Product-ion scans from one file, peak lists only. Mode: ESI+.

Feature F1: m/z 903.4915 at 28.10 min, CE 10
300.998 12
326.999 10
328.993 441
478.327 65
502.327 339
503.330 35
575.501 13
595.255 169
596.257 15
601.245 16
619.255 66
811.479 14
829.490 123
830.493 17
857.484 11
903.487 999

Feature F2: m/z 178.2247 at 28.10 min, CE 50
51.940 216
55.055 148
55.935 999
56.965 137
67.054 250
68.943 835
78.951 111
79.054 310
80.050 135
81.070 193
86.953 170
91.054 264
92.967 120
95.049 137
96.938 149
97.008 193
104.964 102
105.070 140
110.977 236
114.948 179
114.972 117
127.980 153
132.959 699
136.055 551
138.034 703
145.990 133
154.942 125
172.952 410

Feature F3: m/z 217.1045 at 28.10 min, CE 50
55.935 999
72.937 190
74.931 227
76.928 202
84.927 128
90.948 425
91.054 182
93.901 498
94.899 263
96.961 239
104.987 131
105.070 127
111.912 185
113.964 140
114.971 497
116.002 161
120.024 299
125.953 167
129.923 156
130.966 137
134.928 145
135.926 200
135.945 136
138.034 912
148.018 450
152.939 266
153.937 202
166.029 163

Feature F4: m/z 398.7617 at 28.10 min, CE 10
319.194 137
320.198 23
337.205 61
357.249 999
357.751 415
358.251 87
366.255 27
377.763 97
378.265 40
398.762 378

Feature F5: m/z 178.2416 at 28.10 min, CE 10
96.961 88
109.969 67
111.968 30
112.967 25
113.964 65
114.972 141
127.980 94
137.923 99
137.964 999
137.988 420
155.934 94
155.975 921
172.952 34

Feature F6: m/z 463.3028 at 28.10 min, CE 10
463.303 999

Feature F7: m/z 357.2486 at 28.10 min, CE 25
57.070 64
71.086 74
72.081 554
86.096 67
90.091 91
90.977 97
95.085 51
104.107 71
109.101 44
168.919 64
184.073 999
185.077 41
220.934 71
236.237 137
248.900 91
264.268 264
266.911 72
270.906 97
287.885 75
292.912 175
293.898 294
310.900 270
311.294 212
316.914 47
317.179 461
333.916 92
335.189 345
340.165 42

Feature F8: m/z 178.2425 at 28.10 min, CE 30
55.934 454
68.943 149
81.070 79
92.966 166
95.085 86
96.938 130
105.070 85
109.969 320
110.977 88
113.964 96
114.948 287
114.972 671
127.980 999
132.081 102
132.959 627
133.993 93
134.060 78
137.082 76
137.988 386
141.959 133
142.967 82
145.990 412
150.066 162
150.091 96
150.996 635
155.933 118
155.975 668
169.006 224

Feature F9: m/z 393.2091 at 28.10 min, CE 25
57.070 17
71.085 12
81.070 10
86.096 15
90.976 15
95.085 12
149.023 14
155.010 36
184.073 26
294.314 12
310.914 18
328.926 12
329.177 28
393.210 999

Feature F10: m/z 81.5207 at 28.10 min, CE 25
54.034 149
56.965 999

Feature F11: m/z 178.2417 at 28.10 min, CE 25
55.934 278
68.943 35
92.967 61
96.938 91
96.961 482
109.969 521
111.968 65
113.964 79
114.948 226
114.972 999
124.967 41
127.980 790
128.951 60
132.081 53
132.959 163
137.923 66
137.964 301
137.988 213
141.959 43
145.990 86
150.066 61
150.092 48
150.996 142
151.087 40
155.934 78
155.975 289
161.050 52
172.952 36

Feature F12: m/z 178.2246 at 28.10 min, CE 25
67.054 146
79.054 142
81.070 319
91.054 138
93.070 174
95.086 270
105.070 147
107.086 103
109.101 87
109.969 220
110.977 93
114.948 119
114.971 700
119.086 230
121.101 95
127.980 849
132.081 107
132.959 467
135.117 115
137.988 168
145.990 999
150.996 301
154.942 93
155.000 122
155.975 826
161.133 128
169.006 256
172.952 438

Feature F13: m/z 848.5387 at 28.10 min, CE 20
86.093 78
89.057 43
104.104 62
117.088 23
133.083 65
146.979 30
177.109 33
184.070 288
273.967 23
478.327 215
479.331 31
502.327 821
503.331 104
540.302 84
564.303 21
575.502 49
592.224 135
597.484 76
721.477 237
722.479 38
780.550 999
781.554 180

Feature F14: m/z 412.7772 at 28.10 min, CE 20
319.194 700
320.197 122
321.210 65
337.204 885
338.208 160
339.221 154
341.236 59
347.226 25
360.221 275
361.224 51
362.236 36
371.264 276
371.766 145
372.272 999
372.774 310
381.277 28
391.778 79
392.278 36
392.785 295
393.287 82
412.777 125

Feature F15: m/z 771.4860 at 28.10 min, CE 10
184.071 53
771.486 999

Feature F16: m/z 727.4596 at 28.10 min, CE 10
337.272 7
390.275 5
585.524 10
727.460 999

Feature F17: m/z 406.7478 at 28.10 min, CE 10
311.166 20
329.177 81
333.171 34
334.170 106
335.167 999
336.170 178
337.167 40
347.187 21
376.193 77
385.279 34
385.781 24
406.748 381

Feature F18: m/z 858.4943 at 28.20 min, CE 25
70.065 28
72.080 37
86.096 290
104.107 95
129.102 23
184.073 146
240.008 42
283.018 83
283.998 581
302.008 61
324.029 27
325.024 31
335.167 30
443.255 48
478.329 442
479.332 62
494.233 31
502.329 999
503.332 143
534.264 28
550.259 26
575.503 86
576.507 22
578.253 43
602.254 131
753.415 25
812.488 156
813.491 34

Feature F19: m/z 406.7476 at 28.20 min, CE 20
86.096 24
184.073 28
329.177 88
333.151 22
333.171 33
334.171 120
335.167 999
336.170 169
337.168 28
347.188 29
376.193 113
377.196 21

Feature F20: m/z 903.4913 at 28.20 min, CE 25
86.093 106
104.104 103
184.070 104
297.003 21
297.951 23
300.998 999
302.001 28
328.993 296
357.025 61
443.254 26
459.262 88
478.327 171
483.263 31
502.327 542
503.331 61
511.234 112
517.223 22
549.249 24
575.502 29
595.255 160
601.245 62
619.255 42
811.480 43

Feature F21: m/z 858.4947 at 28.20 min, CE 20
86.095 108
104.105 53
184.072 114
283.017 73
283.997 571
302.008 57
325.023 20
478.328 395
479.331 51
502.328 999
503.332 127
550.258 32
575.503 102
576.506 22
578.253 56
602.253 217
812.488 276
813.490 37
858.494 281

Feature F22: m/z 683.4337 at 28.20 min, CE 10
429.087 7
683.433 999

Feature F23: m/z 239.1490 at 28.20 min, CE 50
51.940 273
55.054 108
55.935 386
56.965 999
57.070 83
57.935 63
67.054 83
70.065 71
70.958 76
72.937 107
84.960 297
86.096 64
88.968 74
89.060 544
90.948 131
102.970 81
108.958 70
129.979 89
131.974 62
147.989 75
174.969 96
174.985 71
190.964 60
192.911 326
192.979 85
198.001 180
210.899 98
210.922 441

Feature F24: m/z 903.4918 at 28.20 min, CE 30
58.062 37
59.069 29
86.093 229
104.104 129
163.012 25
184.070 126
257.009 27
283.995 26
286.987 21
297.951 29
300.998 999
302.001 27
326.006 23
328.993 55
332.141 24
334.157 20
357.025 28
443.254 48
459.262 56
478.327 111
502.327 304
503.331 41
511.234 93

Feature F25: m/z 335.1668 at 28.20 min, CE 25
81.070 18
95.085 20
98.984 17
168.994 14
173.997 11
183.010 11
201.021 11
208.867 13
223.041 22
225.057 13
237.057 80
238.064 16
243.068 22
251.072 16
255.068 38
270.868 25
279.104 12
281.099 11
283.114 32
285.130 22
290.121 35
295.136 12
313.205 32
329.120 14
331.135 109
332.139 21
333.151 493
335.167 999

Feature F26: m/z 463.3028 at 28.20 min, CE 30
57.070 5
81.070 5
86.096 14
95.085 5
104.107 7
126.022 5
184.073 18
248.900 5
264.872 9
282.883 5
357.208 5
443.162 5
463.302 999

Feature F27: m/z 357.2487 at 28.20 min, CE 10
184.073 20
220.934 19
265.253 18
293.898 112
311.909 50
315.880 24
316.914 136
333.852 100
333.916 57
335.190 24
351.863 17
357.249 999

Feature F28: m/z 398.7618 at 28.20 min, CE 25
86.096 71
184.073 68
313.205 40
319.194 565
320.198 104
337.205 339
338.208 60
348.243 243
348.745 88
349.247 23
357.249 999
357.750 433
358.251 85
360.221 61
366.254 33
368.757 26
377.763 99
378.264 45

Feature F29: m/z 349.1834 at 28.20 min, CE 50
55.053 85
56.964 95
57.069 57
58.064 43
67.053 69
69.069 42
81.069 80
82.944 42
84.959 215
86.095 80
90.976 39
91.053 40
93.069 35
95.084 66
102.969 60
104.106 62
105.072 44
115.864 88
120.980 42
175.907 42
185.891 35
193.918 39
198.967 120
216.978 43
258.865 52
270.898 105
288.908 39
349.183 999

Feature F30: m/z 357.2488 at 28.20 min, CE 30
57.070 28
69.070 29
72.081 999
73.084 49
81.070 43
86.096 41
90.091 212
93.070 28
95.085 50
104.107 30
107.085 30
121.101 37
135.117 32
161.132 27
184.073 125
216.978 30
236.237 49
248.900 42
258.041 33
264.268 42
266.911 48
293.899 28
310.901 32
311.294 522
312.298 128
333.852 72
335.190 40
348.243 102

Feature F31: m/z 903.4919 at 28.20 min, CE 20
86.093 43
104.104 53
184.070 63
300.998 691
328.993 999
329.996 33
357.025 53
459.262 76
478.327 234
479.331 21
483.262 27
502.327 838
503.331 91
511.234 70
517.222 24
575.501 40
577.245 38
595.255 539
596.258 55
601.245 159
619.255 150
811.479 107

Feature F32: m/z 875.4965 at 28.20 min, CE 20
86.093 93
104.104 143
184.070 205
300.998 999
334.157 54
357.025 43
459.263 61
478.327 106
483.261 46
502.327 240
503.331 54
511.234 223
517.223 143
549.249 61
567.260 256
573.250 48
575.503 55
591.260 69
595.255 332
596.258 42
601.244 67
619.255 283
693.498 109
756.463 30
811.481 55
829.491 368
830.494 65
875.497 58

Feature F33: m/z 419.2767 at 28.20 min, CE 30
57.069 11
71.084 15
81.068 5
85.100 9
86.095 44
90.975 12
95.084 8
124.999 14
149.022 11
155.009 13
163.014 24
181.025 6
184.072 10
293.136 8
313.205 15
319.194 133
320.198 21
337.205 113
338.208 15
360.221 24
419.277 999

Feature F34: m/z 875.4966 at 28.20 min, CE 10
104.103 5
300.998 41
478.327 19
502.327 56
503.329 19
567.260 27
575.500 13
595.255 52
619.255 68
620.257 8
829.490 150
830.495 25
875.495 999

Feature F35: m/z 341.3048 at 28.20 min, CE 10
323.273 18
341.305 999

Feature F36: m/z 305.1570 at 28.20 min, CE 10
276.896 9
281.874 9
305.157 999

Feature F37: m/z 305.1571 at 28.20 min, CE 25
90.976 6
253.880 14
305.157 999

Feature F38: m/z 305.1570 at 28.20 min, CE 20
90.976 5
253.880 10
258.880 7
276.896 5
305.157 999

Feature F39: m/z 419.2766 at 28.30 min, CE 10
71.084 14
85.100 11
127.147 9
149.022 10
155.010 9
265.252 6
275.164 5
288.922 5
350.892 35
355.799 29
355.873 15
373.810 12
378.816 7
398.762 6
399.769 11
419.277 999

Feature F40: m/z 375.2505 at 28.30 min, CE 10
310.875 8
328.885 12
334.159 101
335.166 88
352.858 18
370.869 5
375.250 999

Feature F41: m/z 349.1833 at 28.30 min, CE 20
90.976 6
285.870 14
325.871 7
349.183 999

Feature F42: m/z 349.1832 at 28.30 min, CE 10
281.904 5
285.869 9
308.143 6
308.887 12
325.871 6
349.183 999

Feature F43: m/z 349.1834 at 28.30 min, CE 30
90.976 7
257.876 10
302.855 8
349.183 999

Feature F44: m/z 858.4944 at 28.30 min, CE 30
70.064 46
72.080 73
81.069 49
86.095 787
95.085 60
104.106 168
124.999 54
146.981 51
163.015 75
184.072 172
240.007 153
283.017 76
283.997 627
302.008 68
324.029 68
335.166 122
419.255 71
443.255 144
478.329 476
479.332 65
494.232 53
502.329 999
503.332 145
534.264 75
575.503 61
602.255 63
753.415 49
812.489 67

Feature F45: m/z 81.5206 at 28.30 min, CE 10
54.034 91
56.965 999
70.013 132
79.018 757

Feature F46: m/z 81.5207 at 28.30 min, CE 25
53.039 22
54.034 94
56.965 999
79.018 54

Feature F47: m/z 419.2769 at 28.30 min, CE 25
57.069 12
71.085 29
80.947 7
85.101 17
90.976 18
149.023 29
155.010 12
171.138 5
232.928 7
282.905 9
300.916 5
311.810 7
355.800 32
355.873 9
373.811 10
419.278 999

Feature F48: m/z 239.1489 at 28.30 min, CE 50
55.054 351
55.934 422
56.965 429
57.070 380
67.054 400
69.070 154
70.065 203
70.958 560
72.937 459
79.054 170
81.070 238
84.044 159
84.960 195
88.968 349
89.060 733
90.948 766
91.054 170
94.065 123
95.085 193
105.070 126
113.964 178
132.958 301
156.958 124
172.953 671
174.969 999
192.911 197
192.979 141
198.001 163

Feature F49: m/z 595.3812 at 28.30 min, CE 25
58.063 8
59.071 11
80.946 12
86.094 14
90.975 6
104.105 46
184.072 25
264.267 6
273.004 7
274.880 19
283.997 8
297.004 10
297.952 16
301.000 86
311.021 8
321.218 7
326.007 11
339.013 8
357.026 28
459.263 54
460.266 8
509.219 6
511.234 60
512.239 12
536.181 9
549.250 13
595.381 999

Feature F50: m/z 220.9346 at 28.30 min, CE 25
55.934 58
56.965 70
58.065 35
84.959 56
89.060 59
90.976 556
96.961 69
97.991 187
113.964 80
114.971 999
116.002 378
116.969 44
131.974 39
132.982 132
134.012 599
137.987 310
138.959 123
139.018 52
152.023 98
155.933 37
156.969 406
157.028 99
174.986 146
176.972 170
178.977 63
179.985 50
194.982 87
198.001 213

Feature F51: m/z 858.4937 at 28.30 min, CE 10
283.995 13
478.327 11
502.328 27
575.502 9
599.501 15
601.245 8
602.252 14
812.485 24
829.493 13
830.492 22
836.004 10
858.493 999

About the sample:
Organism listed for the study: Homo sapiens
Project: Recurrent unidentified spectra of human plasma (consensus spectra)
